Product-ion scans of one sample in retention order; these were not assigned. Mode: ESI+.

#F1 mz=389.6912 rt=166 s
Peak m/z;intensity
378.1467;6.6
356.1439;13.2
354.6739;8.0
354.1717;16.9
267.1102;13.8
250.0837;7.0
249.0991;7.6
243.1322;6.6
235.1196;6.6
227.1004;15.1
221.1039;11.3
215.1371;54.3
199.1054;17.6
156.0756;10.7
141.1003;17.4
129.1000;7.0
110.0675;100.0
102.0509;14.0
86.0907;7.0
84.0390;7.0
83.0554;8.8
70.0599;51.7

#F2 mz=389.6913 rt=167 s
Peak m/z;intensity
378.1427;9.0
368.1523;4.7
356.1449;6.3
354.1756;7.5
267.1080;16.7
249.1019;6.0
239.1161;7.5
235.1179;5.5
233.1091;9.3
227.1011;15.1
221.1027;11.8
216.1416;5.6
215.1378;34.4
199.1060;16.5
162.0990;9.5
132.0974;4.9
111.0711;6.1
110.0672;100.0
102.0512;8.5
84.0383;5.4
83.0559;4.5
70.0596;37.5

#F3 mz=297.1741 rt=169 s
Peak m/z;intensity
254.1514;6.5
244.1658;13.8
227.1524;6.0
226.1555;28.2
209.0929;6.6
199.1067;8.1
185.1042;5.6
169.0973;6.9
159.0747;5.9
155.1182;5.9
147.1110;10.6
141.0984;12.5
136.0732;7.1
131.0783;6.0
130.0835;11.4
129.0992;100.0
120.0772;35.5
115.0825;5.9
110.0692;18.2
86.0904;24.1
84.0766;46.8
70.0596;56.3

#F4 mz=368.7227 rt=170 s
Peak m/z;intensity
323.2055;7.3
297.1907;4.7
287.1736;3.8
254.1519;4.5
244.1670;20.5
227.1591;5.5
226.1541;32.9
225.1177;4.5
209.1265;7.1
200.1377;3.8
199.1069;4.7
169.0956;6.0
147.1099;10.3
141.0989;7.3
131.0780;12.6
130.1002;9.1
129.0996;100.0
120.0767;5.7
115.0828;3.8
110.0675;10.0
84.0756;44.4
70.0601;45.3

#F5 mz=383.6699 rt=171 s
Peak m/z;intensity
300.1186;9.3
268.1329;9.8
260.2005;12.0
240.1336;21.8
203.0645;10.9
187.1056;13.6
185.0544;32.2
182.0452;15.8
171.0741;10.6
136.0722;37.1
136.0374;15.9
129.0995;100.0
120.0768;14.8
110.0667;26.7
102.0506;16.8
98.0202;9.0
88.0347;54.4
86.0917;41.9
84.0757;95.3
84.0397;20.8
70.0598;26.0
70.0239;14.2

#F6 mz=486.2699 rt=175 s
Peak m/z;intensity
477.2824;10.5
380.2326;67.4
349.1871;9.8
312.1783;11.2
284.1796;12.5
283.1778;48.2
252.1321;19.1
245.1318;11.5
244.1284;39.1
195.1099;21.0
186.1213;23.6
155.0785;95.3
147.0732;11.2
129.0993;57.6
128.0863;13.1
127.0835;100.0
126.0513;31.5
110.0674;23.3
98.0558;31.0
86.0922;16.7
84.0758;30.6
70.0603;63.9

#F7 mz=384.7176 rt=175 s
Peak m/z;intensity
358.2092;25.1
341.1825;17.9
325.1882;28.0
296.1621;10.2
245.1673;17.9
244.1646;100.0
226.1551;19.2
211.1421;32.2
195.0772;9.8
183.1472;58.8
173.0898;41.8
155.0793;49.5
147.1102;31.0
136.0723;19.0
130.0840;12.2
129.0984;32.3
110.0667;19.9
102.0507;32.7
86.0917;11.9
84.0753;17.7
84.0390;18.8
70.0596;44.4

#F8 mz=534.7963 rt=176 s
Peak m/z;intensity
527.3066;9.2
526.3016;15.7
477.2814;27.4
409.2324;9.3
381.2318;16.0
380.2294;59.7
349.1912;10.0
312.1806;12.9
283.1767;27.7
252.1350;30.0
244.1299;33.0
195.1100;27.8
167.1181;10.1
156.0832;10.2
155.0784;100.0
129.0989;16.8
127.0833;95.5
126.0519;25.5
110.0676;10.2
98.0563;19.0
84.0395;8.7
70.0600;30.6

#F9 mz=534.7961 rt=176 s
Peak m/z;intensity
526.2992;13.2
477.2824;18.6
457.7569;7.7
409.2324;9.1
381.2323;9.6
380.2303;42.4
360.7081;10.8
349.1846;7.3
312.1809;8.9
284.1806;6.8
283.1759;28.5
252.1338;15.0
244.1278;36.3
195.1120;21.7
167.1161;10.0
155.0790;100.0
147.0731;8.6
129.0995;18.5
127.0836;75.7
126.0519;19.4
98.0554;13.8
70.0596;34.5

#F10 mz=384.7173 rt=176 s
Peak m/z;intensity
325.1899;19.8
313.1871;8.4
244.1668;100.0
240.1364;10.0
226.1580;8.3
211.1426;29.6
185.0542;12.3
183.1464;40.8
183.1109;8.4
173.0909;28.5
155.0795;28.8
147.1078;12.3
136.0734;14.7
130.0824;15.8
129.0994;37.3
120.0769;8.0
110.0613;13.0
102.0512;30.2
86.0930;13.3
84.0760;36.7
84.0397;15.3
70.0590;34.0

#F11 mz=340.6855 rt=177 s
Peak m/z;intensity
248.1600;15.0
207.1123;76.7
203.1036;11.9
181.0952;10.5
175.1069;11.5
171.1066;12.4
162.0891;19.4
156.0746;12.8
155.0804;12.1
147.1094;31.3
144.0788;36.3
130.0833;30.2
129.0990;33.0
127.0831;9.3
121.0787;10.5
120.0774;100.0
110.0673;33.1
102.0499;9.6
86.0918;10.0
84.0754;31.3
84.0398;22.0
70.0602;40.6

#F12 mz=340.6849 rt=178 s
Peak m/z;intensity
248.1590;36.7
213.1228;9.7
207.1112;75.7
199.1086;8.2
187.1061;13.4
185.0928;8.9
181.0963;21.3
175.1055;12.5
171.1093;25.3
162.0888;29.6
159.0946;8.6
156.0757;12.3
147.1109;28.4
144.0797;14.6
130.0843;33.4
129.0990;42.1
121.0801;13.2
120.0769;100.0
110.0677;61.9
84.0768;37.8
84.0409;10.7
70.0607;29.7

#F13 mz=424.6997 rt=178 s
Peak m/z;intensity
398.2401;8.6
380.2295;11.4
343.2068;10.5
288.0832;6.4
256.1490;6.5
255.1447;21.8
187.0723;7.3
186.1210;7.2
167.1125;6.2
159.0765;7.6
155.0794;12.7
129.0984;20.5
129.0632;7.2
127.0835;17.5
120.0772;100.0
116.0676;9.6
115.0811;5.6
110.0742;5.8
102.0501;13.4
86.0918;10.0
84.0774;18.8
70.0603;24.5

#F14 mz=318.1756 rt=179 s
Peak m/z;intensity
290.1610;10.1
258.1441;18.0
251.1501;24.2
238.1369;8.4
237.1336;59.3
223.1551;26.9
220.1070;24.5
209.1385;15.9
178.1315;8.4
167.0754;8.5
166.0587;45.1
147.1110;12.7
136.0727;13.0
130.0824;28.6
129.0994;31.8
110.0676;100.0
102.0508;13.5
86.0919;12.5
84.0760;42.7
84.0403;18.5
72.0758;10.1
70.0602;35.9

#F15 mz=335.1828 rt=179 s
Peak m/z;intensity
320.1386;19.4
292.1420;7.0
282.1291;13.3
281.1245;100.0
264.0998;17.6
263.1144;38.7
253.1290;12.0
237.0967;13.1
235.1189;29.9
209.1024;14.0
180.0727;8.1
136.0733;10.1
129.0961;7.8
124.0840;29.1
120.0625;13.7
110.0676;14.2
102.0513;19.7
86.0913;7.2
84.0764;13.6
74.0552;12.6
72.0748;20.9
70.0600;8.4

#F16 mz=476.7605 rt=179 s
Peak m/z;intensity
356.1490;18.5
350.2176;12.1
276.1546;13.8
258.1444;22.1
251.1510;29.2
240.1326;12.0
237.1334;38.6
227.1014;17.7
223.1539;24.5
220.1076;28.3
209.1372;25.2
199.1054;19.2
166.0587;38.0
164.1155;23.1
147.1093;23.2
130.0835;21.8
129.0994;34.6
110.0674;100.0
102.0498;23.3
86.0922;18.2
84.0770;21.6
70.0599;12.9

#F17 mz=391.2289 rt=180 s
Peak m/z;intensity
360.2249;11.8
354.1777;13.8
315.1660;9.9
284.1252;28.2
246.1809;14.6
244.1294;22.1
226.1183;25.0
216.0970;24.9
186.1222;15.1
185.1631;32.1
185.0910;21.4
173.1265;11.3
169.0962;18.9
157.0947;34.7
147.1110;29.7
141.0998;35.1
130.0833;24.6
129.0991;100.0
86.0917;92.4
84.0760;61.0
72.0756;85.2
70.0599;72.2

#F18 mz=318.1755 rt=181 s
Peak m/z;intensity
258.1439;20.2
251.1490;26.0
240.1349;9.5
237.1335;67.0
223.1553;25.8
220.1080;36.6
209.1401;20.6
199.1048;10.6
178.1324;9.3
166.0593;63.7
164.1155;15.2
147.1106;18.6
138.0633;12.0
130.0837;34.0
129.0989;38.0
110.0673;100.0
102.0513;16.7
86.0924;13.3
84.0763;51.2
84.0400;18.4
72.0760;12.6
70.0598;29.0

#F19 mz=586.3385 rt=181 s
Peak m/z;intensity
480.7645;19.3
480.2621;26.4
461.2734;19.4
437.2476;31.7
436.7457;50.2
412.2183;18.0
360.2245;16.7
300.1914;15.9
284.1235;21.0
244.1669;11.9
244.1288;18.7
213.1589;63.8
186.1669;16.7
185.1642;100.0
185.0916;18.4
157.0946;23.2
147.1109;24.3
141.0992;14.7
129.0993;31.3
86.0921;42.1
72.0761;20.1
70.0600;16.8

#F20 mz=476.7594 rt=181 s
Peak m/z;intensity
451.2684;12.7
356.1452;17.4
352.1988;24.3
276.1556;30.3
258.1458;28.0
251.1502;31.9
237.1344;67.7
227.1037;32.1
223.1559;31.4
220.1070;31.7
209.1381;26.7
199.1064;35.1
178.1320;16.1
166.0581;37.9
164.1170;25.9
147.1091;25.4
130.0827;21.5
129.0988;38.8
110.0680;100.0
102.0510;15.0
84.0760;27.1
70.0607;17.6

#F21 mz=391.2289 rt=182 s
Peak m/z;intensity
360.2267;11.4
354.1782;14.7
284.1247;24.7
283.1404;12.0
246.1808;12.3
244.1284;20.6
226.1188;27.1
216.0962;30.1
186.1222;17.5
185.1637;26.4
185.0896;17.1
173.1259;14.4
169.0941;14.2
157.0944;28.0
147.1102;24.0
141.0999;34.7
130.0830;22.9
129.0990;100.0
86.0918;87.5
84.0760;58.5
72.0756;73.9
70.0600;71.9

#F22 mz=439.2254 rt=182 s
Peak m/z;intensity
424.1439;12.5
396.1516;25.5
378.1384;12.6
357.1516;8.5
356.1468;24.0
354.6768;7.6
354.1726;27.8
352.1987;11.6
334.1892;11.7
267.1082;22.4
249.0982;7.0
239.1130;10.2
227.1020;29.7
221.1020;19.2
215.1380;52.1
199.1072;31.4
171.1122;16.2
156.0753;7.6
143.1147;35.1
110.0669;100.0
72.0755;33.2
70.0601;34.9

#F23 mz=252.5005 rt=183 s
Peak m/z;intensity
242.1304;13.5
241.1280;100.0
223.1174;26.8
214.1317;7.1
213.1306;7.0
199.1060;10.6
198.1236;6.3
185.1014;17.2
183.1502;5.1
176.1197;11.5
175.1156;45.9
164.0691;6.7
158.0900;10.3
138.0626;6.1
136.0706;5.2
129.0990;14.1
116.0658;10.2
115.0841;12.5
112.0841;12.4
86.0917;50.5
84.0769;7.0
70.0602;24.5

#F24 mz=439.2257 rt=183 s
Peak m/z;intensity
424.1447;9.9
396.1527;22.7
378.1436;13.4
356.1451;16.1
354.1712;18.8
267.1083;17.5
249.0986;9.8
239.1105;10.1
227.1027;29.4
221.1028;19.1
216.1422;11.2
215.1377;44.6
199.1077;21.2
171.1123;7.9
162.1005;11.3
156.0736;12.6
143.1155;28.3
120.0775;12.9
110.0675;100.0
84.0400;8.0
72.0757;26.5
70.0598;25.6

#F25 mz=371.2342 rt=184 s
Peak m/z;intensity
258.1409;8.5
240.1331;18.5
223.1103;7.0
201.1198;4.1
195.1054;4.1
173.1270;4.1
169.1311;5.3
169.0537;4.1
167.1171;4.8
158.0930;5.5
155.0798;6.7
139.0837;4.3
136.0715;5.5
130.0857;5.8
129.0993;100.0
120.0748;7.0
110.0670;10.1
103.0474;3.9
86.0920;13.0
84.0761;27.6
84.0393;7.2
70.0598;7.4

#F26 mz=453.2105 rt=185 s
Peak m/z;intensity
343.2091;9.3
343.1722;20.5
339.1989;9.0
308.1333;8.8
288.0817;12.0
272.1741;13.6
255.1433;20.5
240.1323;23.6
205.0936;18.1
195.0838;10.7
177.0999;57.2
136.0737;10.2
129.0999;42.7
129.0638;9.6
120.0774;100.0
116.0657;13.7
113.0655;9.3
112.0828;10.8
110.0650;24.3
86.0934;10.8
84.0757;12.2
70.0606;13.4

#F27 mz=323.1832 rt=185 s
Peak m/z;intensity
288.2034;13.3
287.1555;15.7
286.1504;54.7
270.1263;14.6
269.1249;100.0
268.1429;16.5
251.1083;9.0
227.1027;13.0
226.1181;9.2
197.1273;13.2
175.1155;12.8
157.1064;8.7
136.0742;13.3
129.0986;27.1
120.0771;18.8
112.0844;13.2
110.0682;32.2
102.0509;22.8
86.0918;29.1
84.0755;19.1
84.0409;23.4
70.0619;23.1

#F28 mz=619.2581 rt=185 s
Peak m/z;intensity
540.0143;83.4
475.9778;31.3
393.9695;38.5
359.1248;52.9
245.0784;29.1
244.1297;38.8
244.0906;27.7
243.1331;40.3
231.0947;33.8
230.0785;100.0
226.1169;39.9
217.0803;36.7
213.0526;28.1
202.0801;43.9
198.1248;36.7
185.0530;58.3
155.0805;29.5
136.0710;40.6
129.0974;52.9
110.0671;59.0
102.0534;48.6
70.0593;64.0

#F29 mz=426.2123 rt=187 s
Peak m/z;intensity
265.1183;15.5
245.1690;17.2
245.0773;11.3
244.1652;100.0
238.1264;12.1
237.1244;68.7
226.1520;11.0
217.0813;63.4
213.0856;11.5
199.0692;17.3
181.0595;17.4
172.0609;11.5
147.1105;31.6
136.0732;50.0
130.0852;10.9
129.0984;25.1
120.0784;12.6
110.0679;13.9
102.0506;27.7
86.0913;21.4
84.0395;19.5
70.0599;10.8

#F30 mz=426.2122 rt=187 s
Peak m/z;intensity
245.0758;12.8
244.1652;100.0
238.1280;19.0
237.1237;58.7
229.1528;13.2
217.0826;62.9
181.0589;28.2
172.0606;15.7
157.0574;21.5
154.0474;20.4
147.1101;41.1
136.0723;58.3
131.1141;13.3
129.0982;55.3
120.0771;13.3
110.0670;31.7
102.0495;41.1
88.0354;13.4
86.0916;35.6
84.0768;29.6
84.0392;26.0
70.0598;45.1

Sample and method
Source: Homo sapiens
Mass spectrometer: maXis
Study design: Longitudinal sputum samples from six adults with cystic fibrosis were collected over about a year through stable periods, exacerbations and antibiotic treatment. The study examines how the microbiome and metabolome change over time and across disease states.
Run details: method: Bruker maXis Impact II, C18 reversed-phase LC-MS/MS; material: sputum; clinical group: cystic fibrosis; extract: ethyl acetate and methanol
Title: Longitudinal CF Sputum Samples
MassIVE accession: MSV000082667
